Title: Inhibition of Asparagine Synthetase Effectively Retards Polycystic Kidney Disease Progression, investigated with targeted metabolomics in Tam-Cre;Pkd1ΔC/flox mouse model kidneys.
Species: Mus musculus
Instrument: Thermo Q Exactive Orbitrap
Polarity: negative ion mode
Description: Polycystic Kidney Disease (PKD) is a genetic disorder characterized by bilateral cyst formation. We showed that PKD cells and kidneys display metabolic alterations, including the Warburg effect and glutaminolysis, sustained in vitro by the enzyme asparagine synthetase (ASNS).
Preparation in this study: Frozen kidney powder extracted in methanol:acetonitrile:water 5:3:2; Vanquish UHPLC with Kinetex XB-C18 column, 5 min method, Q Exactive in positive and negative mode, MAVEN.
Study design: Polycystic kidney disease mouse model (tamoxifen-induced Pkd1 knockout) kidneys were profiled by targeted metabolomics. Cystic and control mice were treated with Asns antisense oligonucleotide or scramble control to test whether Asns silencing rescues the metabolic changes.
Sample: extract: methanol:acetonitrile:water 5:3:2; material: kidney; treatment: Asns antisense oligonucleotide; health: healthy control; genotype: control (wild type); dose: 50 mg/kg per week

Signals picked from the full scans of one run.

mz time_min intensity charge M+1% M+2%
322.216 2.23 1.9e5 - - -
805.503 2.23 1.6e5 - - -
93.021 2.23 1.6e5 - - -
136.863 2.23 1.2e5 - - -
127.040 2.23 1.2e5 - - -
536.406 2.23 1.0e5 - - -
88.167 2.23 4.6e5 - - -
249.150 2.23 3.5e5 - - -
507.304 2.23 2.5e5 2 59 -
88.279 2.23 1.8e5 - - -
189.165 2.23 1.4e5 - - -
123.902 2.23 1.4e5 - - -
134.047 2.23 1.3e5 - - -
687.578 2.23 1.3e5 - - -
354.203 2.23 1.1e5 - - -
136.893 2.23 6.6e4 - - -
611.037 2.24 5.1e5 - - -
782.498 2.24 3.9e5 - - -
748.529 2.24 3.7e5 - - -
563.450 2.24 3.0e5 - - -
93.725 2.24 2.7e5 - - -
378.294 2.24 2.6e5 - - -
597.021 2.24 1.7e5 - - -
539.359 2.24 1.4e5 - - -
93.836 2.24 1.3e5 - - -
325.239 2.24 1.1e5 - - -
307.205 2.24 1.0e5 - - -
840.532 2.24 9.6e4 - - -
452.294 2.24 8.1e4 - - -
447.172 2.24 6.3e4 - - -
83.025 2.24 3.9e5 - - -
392.317 2.24 2.7e5 - - -
723.516 2.24 2.1e5 - - -
787.532 2.24 1.6e5 - - -
855.502 2.24 1.3e5 - - -
837.548 2.24 1.2e5 - - -
527.253 2.24 1.0e5 - - -
99.020 2.24 8.1e4 - - -
470.287 2.24 6.2e4 - - -
156.912 2.24 5.6e4 - - -
